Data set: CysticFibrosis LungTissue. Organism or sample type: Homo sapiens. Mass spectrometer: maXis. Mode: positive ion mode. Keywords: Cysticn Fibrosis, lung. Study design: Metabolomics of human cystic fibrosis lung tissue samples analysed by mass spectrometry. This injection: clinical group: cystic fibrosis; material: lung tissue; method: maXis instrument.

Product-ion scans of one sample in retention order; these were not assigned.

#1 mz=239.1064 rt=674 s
Dominant (above 50% of base peak): 136.0762
Minor (5-20%): 92.0605, 119.0568, 120.0573, 121.0680, 121.9973, 134.9481, 137.0739, 156.9299, 162.9303, 165.0518, 171.0072, 173.0463, 180.0669, 182.0703, 193.9747, 195.9094, 196.0405, 204.0495, 207.0952, 211.0595, 220.0549, 220.0962, 222.0785, 227.9516, 232.0612, 232.7522, 239.1025

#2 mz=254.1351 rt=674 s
Dominant (above 50% of base peak): 234.9514
Major (20-50%): 198.9304, 216.9403
Minor (5-20%): 110.0696, 112.0873, 129.1035, 136.0914, 137.0453, 140.0863, 156.0744, 167.1258, 175.1238, 176.9021, 194.9106, 195.1115, 196.1237, 197.0268, 199.9234, 202.0904, 210.9950, 213.0367, 217.9493, 218.9395, 227.1029, 235.9487, 240.0773, 243.1634, 244.0943

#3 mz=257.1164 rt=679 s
Dominant (above 50% of base peak): 257.1140
Major (20-50%): 108.0450, 125.0693, 174.9919, 198.9286, 234.9530, 240.0866
Minor (5-20%): 110.0699, 116.0697, 120.0754, 126.0819, 149.0282, 158.9252, 160.0584, 167.0243, 186.1303, 193.0013, 194.0037, 200.9272, 211.0085, 214.9220, 216.9398, 218.9365, 226.0196, 229.0076, 236.9481, 241.0972, 254.9668

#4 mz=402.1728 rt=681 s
Dominant (above 50% of base peak): 175.0904, 358.1780
Major (20-50%): 140.0692, 140.1054, 171.0581, 359.1772
Minor (5-20%): 96.0805, 102.0381, 110.0715, 111.0237, 116.0521, 122.0966, 126.0360, 143.1163, 154.0335, 154.0676, 155.0388, 156.0825, 173.0741, 176.0954, 184.1029, 188.1311, 198.0538, 216.0664, 220.1001, 340.1667, 352.1159, 360.1715

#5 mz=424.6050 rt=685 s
Dominant (above 50% of base peak): 403.1050
Major (20-50%): 173.0806, 219.0309, 244.0506, 254.1295, 318.0368, 344.0307, 346.0447, 363.1367, 377.9980, 380.1625, 404.0966
Minor (5-20%): 100.0176, 114.0343, 196.0567, 227.0368, 245.0282, 257.0781, 276.1133, 286.0692, 336.1404, 338.0818, 340.7098, 341.1160, 345.0295, 345.0945, 366.4516, 382.0932

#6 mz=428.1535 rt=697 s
Dominant (above 50% of base peak): 428.1485
Major (20-50%): 114.0376, 140.0165, 164.0537, 184.0056, 207.0591, 288.0529
Minor (5-20%): 120.0774, 131.0755, 138.0406, 141.1059, 150.0345, 151.0442, 152.0545, 154.0714, 173.0770, 174.0823, 175.0859, 195.0225, 201.1294, 208.0583, 209.0541, 227.1057, 355.0909, 365.0768, 366.0797, 379.8347, 409.9897

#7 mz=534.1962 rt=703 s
Dominant (above 50% of base peak): 204.0326, 369.1123
Major (20-50%): 120.0831, 166.0868, 188.0692, 222.0421, 370.1118, 391.0927
Minor (5-20%): 121.0864, 147.0127, 160.0442, 165.0212, 167.0974, 176.0351, 178.0566, 205.0348, 223.0472, 240.0513, 300.0290, 351.0998, 387.1196, 388.1318, 392.0959, 409.0946, 481.0666, 481.0964, 534.1942
Trace (below 5%): 334.9879

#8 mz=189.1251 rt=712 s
Dominant (above 50% of base peak): 132.1022, 143.1184
Minor (5-20%): 133.1037, 144.1231
Trace (below 5%): 97.0127, 116.9314, 126.9749, 128.9870, 132.0474, 134.9461, 135.9553, 144.9567, 145.9661, 158.9859, 159.9557, 171.1155, 171.9808, 172.9656, 184.9695

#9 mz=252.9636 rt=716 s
Dominant (above 50% of base peak): 216.9435, 234.9498
Major (20-50%): 198.9286, 252.9614
Minor (5-20%): 90.1156, 110.0706, 136.9490, 136.9905, 139.9593, 145.9467, 147.0255, 154.9548, 178.9249, 184.8638, 185.9092, 191.9311, 194.9006, 198.8981, 199.9276, 204.8725, 208.9179, 214.9161, 230.9249, 234.9901, 235.9551, 236.9444, 241.0074, 248.9489

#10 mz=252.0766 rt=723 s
Dominant (above 50% of base peak): 216.9391, 234.9497
Major (20-50%): 137.0476, 198.9320
Minor (5-20%): 97.0321, 138.0515, 168.0511, 172.9731, 176.9042, 180.9209, 194.9122, 195.0606, 195.9121, 197.9264, 200.9333, 201.9434, 203.9032, 207.0237, 212.9179, 214.9277, 217.0979, 217.9352, 219.9346, 221.9223, 230.9235, 232.9207, 239.9277, 249.9476

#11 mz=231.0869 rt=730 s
Dominant (above 50% of base peak): 231.0847
Minor (5-20%): 116.0714, 173.0791, 191.9426, 194.9110, 197.9850, 200.9450, 212.9192, 221.9275, 229.1498
Trace (below 5%): 98.0550, 115.9646, 144.1065, 146.9109, 152.9513, 155.9205, 158.9311, 162.9385, 164.9776, 173.9254, 173.9471, 178.9328, 182.9291, 185.9137, 196.9397, 199.9115, 201.9489, 203.9157

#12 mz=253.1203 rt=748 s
Dominant (above 50% of base peak): 120.0806, 166.0860, 198.9292, 216.9411, 234.9495
Major (20-50%): 207.1117
Minor (5-20%): 103.0555, 107.0484, 121.0843, 127.9440, 131.0501, 136.9429, 144.0798, 154.9564, 158.9299, 162.0914, 167.0958, 194.9055, 200.9308, 203.9068, 216.1028, 217.9354, 221.9300, 230.9326, 235.1068, 235.9381, 236.9426, 239.9373

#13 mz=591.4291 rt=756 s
Dominant (above 50% of base peak): 158.1190, 591.4215
Major (20-50%): 116.1074
Minor (5-20%): 114.0925, 116.0737, 117.1130, 121.1031, 173.0910, 176.1278, 186.1496, 240.1257, 258.1476, 298.1350, 394.8008, 398.2840, 407.4505, 416.3266, 434.3117, 436.1672, 450.8036, 456.8515, 472.2816, 472.8784, 478.1237, 508.7556, 549.7327, 573.4160, 589.5661

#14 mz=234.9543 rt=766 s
Dominant (above 50% of base peak): 198.9290, 234.9522
Major (20-50%): 216.9395
Minor (5-20%): 120.0770, 131.0559, 140.9175, 149.0638, 155.9205, 166.0857, 169.9285, 177.9422, 180.9198, 182.9429, 184.9499, 185.0611, 191.9405, 193.9552, 199.9241, 200.8854, 200.9431, 204.9280, 208.9289, 212.9192, 213.0366, 218.9427, 221.9233, 222.9492, 230.9276

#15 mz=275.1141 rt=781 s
Dominant (above 50% of base peak): 198.9297, 216.9413, 234.9514
Major (20-50%): 134.9401, 180.9467, 200.9271, 235.9500, 252.9623, 257.9627
Minor (5-20%): 138.0535, 152.9535, 158.9277, 162.9331, 194.9132, 199.9281, 208.9149, 212.9203, 213.9399, 214.9190, 215.0201, 217.1018, 217.9464, 218.9404, 233.9426, 235.9202, 236.9489, 254.9519, 272.9235

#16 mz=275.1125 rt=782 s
Dominant (above 50% of base peak): 198.9306, 234.9509
Major (20-50%): 216.9424
Minor (5-20%): 134.9418, 139.9983, 158.9274, 162.9377, 180.9451, 195.9260, 199.9247, 200.9299, 201.9321, 207.9056, 208.9304, 212.9174, 216.8776, 217.1008, 217.9393, 218.9382, 223.0495, 235.9482, 236.9465, 239.9593, 252.8992, 252.9628, 257.9681, 258.9707, 260.9187

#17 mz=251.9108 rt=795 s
Dominant (above 50% of base peak): 198.9280, 216.9399, 234.9527
Minor (5-20%): 127.9463, 138.0230, 155.9151, 155.9573, 162.9360, 180.9083, 185.9029, 186.0655, 196.9098, 199.9348, 200.9407, 201.9036, 203.9199, 204.9264, 209.9490, 212.9182, 213.9202, 217.9402, 220.0722, 221.9189, 230.9214, 235.9397, 236.9317, 236.9589, 239.9370

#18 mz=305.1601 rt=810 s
Dominant (above 50% of base peak): 173.1926, 182.0388, 200.8795, 209.8708, 237.8744, 246.8957, 253.0867, 259.9228, 263.9034
Major (20-50%): 153.0685, 227.8760, 231.9307, 238.8722, 239.9435, 245.8868, 261.0683, 265.9052, 281.9135, 283.0260, 286.9247, 294.1742

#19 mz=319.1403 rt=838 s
Dominant (above 50% of base peak): 319.1362
Minor (5-20%): 261.1302
Trace (below 5%): 110.0602, 120.0816, 131.0285, 132.0391, 143.0900, 149.0370, 159.0275, 165.0286, 175.9428, 194.9096, 223.9529, 224.9033, 240.9022, 247.0506, 251.9185, 254.9150, 258.8871, 260.9096, 262.1326, 263.1339, 269.9080, 272.9117, 276.9083, 278.8593, 285.9885, 314.8638

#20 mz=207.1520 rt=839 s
Dominant (above 50% of base peak): 207.1504
Minor (5-20%): 105.0693, 107.0752, 115.0574, 120.9529, 122.0962, 144.0887, 146.0594, 150.0947, 156.9422, 156.9720, 166.9565, 175.9375, 184.9678, 188.0657, 189.0826, 193.9523, 194.8976
Trace (below 5%): 138.9638

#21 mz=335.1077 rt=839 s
Dominant (above 50% of base peak): 276.9136
Major (20-50%): 145.0165, 159.0343, 189.0403, 221.0681, 233.0750, 294.9209, 296.9147, 312.9358
Minor (5-20%): 161.0190, 177.0443, 178.0535, 239.2361, 247.0758, 252.8591, 258.8936, 269.9274, 272.8852, 277.0972, 277.9078, 279.8490, 288.9109, 297.9031, 299.9073, 306.9033, 308.9250, 309.8970, 313.9364

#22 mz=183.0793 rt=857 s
Dominant (above 50% of base peak): 183.0780
Major (20-50%): 115.9703, 133.9783
Minor (5-20%): 101.9553, 106.9643, 112.9909, 119.9330, 120.9203, 120.9498, 124.9755, 125.9818, 138.9121, 139.0503, 139.9662, 141.9563, 142.9879, 145.9561, 148.9472, 153.9948, 154.9547, 157.8226, 159.0012, 161.0640, 163.0280, 163.9610, 166.9579, 172.9703, 176.8934

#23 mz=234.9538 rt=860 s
Dominant (above 50% of base peak): 198.9305, 216.9378
Major (20-50%): 234.9508
Minor (5-20%): 134.9362, 140.9140, 157.0191, 161.9627, 168.9261, 172.9648, 178.9297, 180.9243, 181.9314, 182.9413, 186.0247, 191.9295, 195.9173, 199.9270, 200.9260, 201.9566, 208.9205, 211.9551, 213.9366, 214.9146, 215.9127, 217.9830, 221.9310, 230.2531, 230.9293

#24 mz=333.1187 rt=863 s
Dominant (above 50% of base peak): 333.1163
Major (20-50%): 275.1097
Minor (5-20%): 217.0930, 257.8588, 258.8982, 276.1122, 276.9076, 290.8890, 294.9220, 299.9026, 312.0799
Trace (below 5%): 136.0727, 152.9455, 194.9502, 203.9058, 216.9834, 242.0750, 246.1140, 252.9133, 255.8559, 260.9181, 261.9110, 283.8768, 287.1076, 295.9244, 306.9011, 308.9107, 321.8910

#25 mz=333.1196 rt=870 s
Dominant (above 50% of base peak): 333.1166
Major (20-50%): 275.1097
Minor (5-20%): 276.1107
Trace (below 5%): 98.9981, 101.0163, 131.0287, 135.0263, 171.1550, 195.9145, 207.0435, 215.8894, 216.8988, 217.1038, 234.9223, 252.0627, 254.8766, 258.8960, 268.1536, 276.9070, 286.9077, 287.1089, 290.2198, 290.8882, 294.9190, 309.8740, 312.9184, 312.9313, 314.1244

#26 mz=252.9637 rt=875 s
Dominant (above 50% of base peak): 216.9391, 234.9532
Major (20-50%): 198.9277, 214.9204
Minor (5-20%): 142.9906, 185.8976, 191.9391, 194.9005, 195.9134, 199.9319, 200.9283, 203.9116, 205.9151, 205.9351, 206.1120, 213.9256, 217.9389, 218.9439, 220.0045, 221.9194, 225.9059, 230.9297, 231.7673, 231.9372, 232.9286, 235.9538, 236.9442, 240.9437

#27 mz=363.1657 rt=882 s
Dominant (above 50% of base peak): 363.1628
Major (20-50%): 305.1595
Minor (5-20%): 110.0226, 315.8689
Trace (below 5%): 120.0777, 202.0847, 237.9277, 242.9216, 273.8553, 278.8889, 282.8784, 283.1080, 283.3489, 287.8532, 290.3592, 301.0388, 305.8612, 306.1654, 312.8834, 314.9255, 318.0932, 318.8701, 319.8806, 324.8748, 325.0199, 329.8755, 360.3275, 361.2111

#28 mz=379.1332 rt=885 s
Dominant (above 50% of base peak): 379.1287
Major (20-50%): 277.0936
Minor (5-20%): 145.0136, 159.0273, 163.0262, 203.0649, 207.0522, 221.0776, 233.0737, 247.0913, 251.0827, 254.8719, 255.8964, 259.0885, 265.0925, 274.9087, 282.8902, 290.8774, 291.1012, 311.8755, 325.9915, 329.8907, 342.3850, 350.8558, 352.8539, 361.1167, 366.8632, 375.8618

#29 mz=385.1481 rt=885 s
Dominant (above 50% of base peak): 385.1457
Minor (5-20%): 123.0203, 195.0601, 216.2051, 221.0788, 224.8879, 251.9002, 254.8818, 264.8821, 269.0172, 269.9211, 275.8586, 279.8969, 288.9208, 299.8995, 300.8956, 302.8209, 310.8829, 317.9509, 318.9118, 319.8687, 323.8395, 338.8809, 341.8886, 345.1593, 346.8905, 353.9662, 369.6590

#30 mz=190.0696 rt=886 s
Dominant (above 50% of base peak): 190.0668
Major (20-50%): 161.0649
Minor (5-20%): 126.9474, 130.0439, 139.0528, 141.9439, 145.0240, 148.0504, 153.9724, 155.9324, 163.0562, 163.9625, 166.9599, 168.0307, 168.0532, 169.0676, 171.9805, 172.9817, 175.9504
